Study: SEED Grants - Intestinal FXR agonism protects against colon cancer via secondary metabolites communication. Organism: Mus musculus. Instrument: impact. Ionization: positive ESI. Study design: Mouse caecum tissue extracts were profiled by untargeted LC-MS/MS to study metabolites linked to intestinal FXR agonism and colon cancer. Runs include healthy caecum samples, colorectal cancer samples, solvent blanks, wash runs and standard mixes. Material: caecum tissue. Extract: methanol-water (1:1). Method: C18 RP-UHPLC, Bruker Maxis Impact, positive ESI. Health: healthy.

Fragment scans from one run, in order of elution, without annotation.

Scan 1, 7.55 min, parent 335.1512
131.0000 36
140.9847 79
149.0106 33
153.9920 28
154.9978 26
156.9785 23
157.0147 29
166.9993 29
170.9960 34
174.9901 60
176.9848 24
185.0122 30
187.0030 25
189.0052 100
191.0012 31
225.0421 25
317.1776 47
333.1515 32

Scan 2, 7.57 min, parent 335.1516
130.9988 40
140.9845 48
142.9793 21
149.0102 22
151.0035 22
154.9981 22
157.0143 24
169.0133 31
170.9957 33
174.9903 55
176.9866 29
177.0204 18
183.0312 18
185.0106 37
189.0054 100
194.9930 18
203.0177 19
317.1800 43

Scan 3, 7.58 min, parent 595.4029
317.1781 57
318.1798 11
335.1896 100
336.1959 16
337.1841 2
575.3376 5
576.3323 2

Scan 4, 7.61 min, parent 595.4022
231.2070 3
273.1008 3
317.1779 43
318.1825 10
319.2152 2
335.1898 100
336.1937 20
337.1942 4
353.2062 2
575.3272 3
593.3458 5
595.4061 5

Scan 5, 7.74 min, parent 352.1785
130.9987 30
140.9826 35
143.0002 37
153.0213 23
165.0358 26
170.9950 46
174.9890 51
176.9842 21
181.0502 25
185.0105 45
187.0080 23
189.0049 100
191.0048 22
199.0264 20
203.0213 36
205.0164 24
311.1879 30
327.1612 21

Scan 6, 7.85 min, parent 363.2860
131.0003 51
140.9843 100
142.9782 46
149.0104 49
151.0052 58
153.9937 45
154.9986 41
157.0164 41
167.0009 60
169.0152 63
174.9901 46
185.0076 41
189.0045 61
201.0043 42
209.0090 57
211.0270 50
223.0250 54
343.1931 51

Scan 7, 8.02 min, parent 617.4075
174.9910 15
185.0093 15
189.0054 42
203.0222 23
225.0416 17
239.0562 14
267.0871 29
334.1686 29
335.1661 59
336.1673 18
337.1658 100
338.1682 26
339.1636 26
352.1801 30
353.1773 83
354.1830 27
614.4430 20
615.4557 68

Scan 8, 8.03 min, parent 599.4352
319.1933 22
320.2027 6
337.2044 100
338.2109 16
339.2007 3
355.2157 29
356.2232 5
378.2332 2

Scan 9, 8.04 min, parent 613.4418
135.1151 4
189.0023 7
191.1026 4
263.1247 6
318.2140 4
333.1474 4
334.1707 32
335.1671 36
335.2245 5
336.1718 10
337.1652 4
352.1795 20
353.1761 34
354.1902 4
595.4306 8
597.4451 6
611.4290 17
613.4423 100

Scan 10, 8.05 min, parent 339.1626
131.0006 34
140.9835 40
142.9815 41
142.9965 44
149.0089 31
157.0150 33
161.0099 37
166.9996 46
170.9978 45
172.9896 38
174.9917 74
183.0308 32
185.0097 49
187.0043 32
189.0052 100
190.9983 55
203.0184 26
337.2030 53

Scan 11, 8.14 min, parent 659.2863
109.1044 3
130.9998 3
183.0291 4
189.0915 3
218.9245 3
261.0762 3
335.2550 3
336.2656 4
347.2167 3
347.2564 6
351.2264 8
363.2240 5
369.1743 4
416.3466 4
483.6924 4
526.1833 3
657.4562 5
659.2873 100

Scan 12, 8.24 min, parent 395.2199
116.9745 18
130.9999 16
145.0159 18
148.9623 29
156.9793 20
158.9950 19
161.0115 19
170.9942 26
173.0116 27
174.9901 100
176.9862 26
177.0056 23
185.0097 31
187.0263 17
189.0055 75
191.0027 28
199.0261 21
203.0214 24

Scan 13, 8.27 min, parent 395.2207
116.9822 35
143.0002 20
148.9594 19
153.0207 17
161.0085 17
170.9942 35
173.0114 36
174.9895 100
176.9891 28
177.0021 30
181.0503 19
185.0091 26
187.0262 17
189.0073 72
191.0025 16
191.0215 25
199.0274 34
203.0208 23

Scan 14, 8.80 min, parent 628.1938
223.0625 51
224.0629 10
225.0426 23
267.0009 11
281.0485 11
285.0094 33
299.0622 42
300.0644 10
303.0191 13
341.0182 8
355.0706 100
356.0727 30
357.0735 18
359.0246 20
360.0347 8
371.1023 12
373.0835 8
429.0889 10

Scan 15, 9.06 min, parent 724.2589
101.0699 3
627.1696 2
629.1736 3
667.2012 6
668.2064 2
669.2072 2
677.2222 2
683.2317 100
684.2369 43
685.2311 57
686.2305 10
724.2511 2

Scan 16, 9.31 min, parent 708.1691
167.0552 9
184.0767 9
224.0625 10
225.0467 8
225.0660 13
227.0431 7
285.0132 8
300.0646 12
301.0630 15
302.0580 8
343.0186 8
355.0737 18
357.0674 30
358.0652 24
359.0635 8
362.0261 12
363.0383 11
708.1684 100

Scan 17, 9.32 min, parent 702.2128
167.0566 18
223.0642 43
224.0657 11
225.0422 26
281.0536 17
285.0106 29
299.0615 61
300.0643 15
303.0233 18
355.0685 100
356.0701 29
357.0703 12
359.0283 61
360.0285 14
361.0269 14
371.1022 17
373.0783 13
429.0909 22

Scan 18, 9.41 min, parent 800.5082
148.0039 67
313.1996 27
359.2018 25
402.8286 20
417.2523 30
502.2582 80
503.2749 22
520.2710 100
521.2742 29
533.3283 25
538.2783 23
563.3828 21
591.3732 25
622.4119 24
651.4236 25
657.4831 25
675.4961 23
795.5546 25

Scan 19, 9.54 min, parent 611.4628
149.1203 6
162.9053 6
183.1261 7
195.0983 7
225.0460 6
233.1461 6
233.2256 6
261.1476 20
264.2355 6
272.8835 6
285.0107 6
302.2258 6
310.3124 6
322.3241 6
332.2330 7
373.0772 7
609.4545 11
611.4668 100

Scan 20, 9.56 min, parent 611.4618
109.0217 6
145.0566 7
164.9192 5
176.1154 8
198.9484 6
223.1023 6
226.0472 5
247.1329 9
259.2044 6
261.1469 6
275.1623 8
283.2571 7
305.1043 5
333.2411 7
336.3687 6
558.9603 6
609.4387 10
611.4673 100

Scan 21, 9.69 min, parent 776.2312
167.0554 14
223.0644 37
225.0423 17
266.9995 9
281.0511 12
285.0098 22
299.0620 51
300.0613 14
341.0174 9
355.0690 100
356.0704 36
357.0678 15
359.0268 43
360.0264 14
371.1015 31
372.1035 11
373.0852 9
429.0896 20

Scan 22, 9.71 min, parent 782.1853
223.0645 10
224.0647 11
299.0615 15
300.0632 15
301.0608 14
302.0507 11
305.0218 10
355.0751 14
356.0701 25
357.0663 33
358.0647 14
359.0649 9
360.0296 10
361.0298 12
372.1046 17
431.0852 9
611.4800 10
782.1910 100

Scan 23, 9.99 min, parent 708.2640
383.0865 3
433.1266 5
611.1713 5
651.2100 6
652.2097 3
653.2007 7
667.2382 100
667.7302 8
668.2402 39
668.7409 4
669.2318 45
670.2340 14
671.2090 4
672.2208 2
685.2578 8
686.2497 3
687.2530 4
708.2609 7

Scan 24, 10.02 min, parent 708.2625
333.0695 9
383.0761 3
433.1202 4
435.1187 3
651.1986 7
653.1898 3
654.2036 3
667.2390 100
667.7383 3
668.2399 34
668.7336 7
669.2367 55
670.2339 13
671.1994 5
685.2535 11
686.2651 4
687.2443 6
708.2574 3

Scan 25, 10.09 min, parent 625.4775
289.9420 2
290.9303 4
331.9521 3
332.2272 3
351.9586 4
393.9696 3
394.9681 2
413.9749 3
415.9752 5
455.9913 6
475.9933 7
477.9911 7
540.0040 18
541.0117 10
558.0150 5
622.0279 100
623.0321 44
625.4821 9

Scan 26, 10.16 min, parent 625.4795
125.9878 3
274.9349 2
353.9604 3
393.9739 3
395.9792 2
415.9800 3
455.9872 2
477.9887 6
540.0072 11
541.0083 6
558.0123 4
622.0296 100
623.0333 41
625.4833 6

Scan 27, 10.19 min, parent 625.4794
290.9275 3
331.9554 3
393.9744 5
415.9698 3
455.9831 2
475.9936 4
477.9886 7
540.0073 16
541.0122 2
558.0105 7
559.0237 3
622.0301 100
623.0317 52
625.4779 11

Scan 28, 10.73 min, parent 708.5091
383.1388 3
439.2048 24
440.2080 3
495.2657 91
496.2665 27
497.2755 7
551.3287 100
552.3314 47
553.3375 5
607.3903 81
608.3947 28
609.3900 7
663.4502 65
664.4548 25
665.4670 9
706.1440 5
706.4743 6
706.8233 5

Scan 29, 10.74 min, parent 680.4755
170.0370 3
383.1461 5
439.2046 20
440.2075 8
495.2669 100
496.2182 3
496.2697 30
497.2770 6
551.3276 92
552.3295 30
553.3357 8
562.5151 2
607.3922 64
608.3971 20
609.3998 5
663.4547 40
664.4572 15
665.4651 4

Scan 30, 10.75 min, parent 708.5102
383.1382 2
439.2026 14
440.2097 4
495.2658 75
496.2703 21
497.2662 3
551.3279 100
552.3317 36
553.3308 8
607.3892 82
608.3922 28
609.3936 5
663.4560 45
664.4542 23
665.4623 6
687.4390 2
706.1481 4
706.4865 2

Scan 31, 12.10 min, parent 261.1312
109.0845 6
110.0840 6
116.0484 5
118.0651 7
118.0912 5
121.0757 6
136.0825 6
145.0640 7
150.0816 5
176.1132 12
178.1631 7
178.1843 5
184.0945 5
203.1155 6
206.1669 6
217.1463 5
218.1523 5
261.1308 100

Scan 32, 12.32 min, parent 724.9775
129.1013 2
562.0129 3
582.0157 13
602.0311 8
619.9367 2
643.9388 2
663.9490 3
681.9569 13
683.9515 23
684.9512 4
685.9509 5
701.9606 100
702.9631 14
703.9615 49
704.9706 4
711.9575 15
713.9512 8
724.9875 5

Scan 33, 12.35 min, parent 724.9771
562.0122 4
582.0184 16
602.0233 6
619.9341 3
637.9463 4
663.9492 4
681.9490 13
683.9573 25
684.9518 4
685.9492 8
701.9625 100
702.9644 14
703.9601 41
704.9678 3
711.9570 13
712.9554 4
713.9560 6
724.9849 5

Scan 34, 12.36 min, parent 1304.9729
622.0129 2
681.9583 4
683.9495 19
684.9604 3
685.9506 8
701.9609 100
702.9627 12
703.9567 47
704.9666 5
711.9593 12
712.9396 2
713.9559 6
1304.9707 19

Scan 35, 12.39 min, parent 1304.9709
622.0345 2
681.9578 4
683.9528 17
684.9601 3
685.9579 4
701.9584 100
702.9642 10
703.9589 32
704.9728 4
711.9596 10
713.9587 3
915.1920 2
1304.9775 19

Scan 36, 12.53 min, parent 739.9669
318.7911 12
477.9859 12
519.9937 11
539.9970 13
602.0270 61
603.0369 14
622.0289 13
647.9601 10
675.9623 11
677.9686 61
678.0367 12
678.9731 17
695.9755 100
696.9762 19
701.9477 12
719.9525 14
721.9467 52
739.9601 62
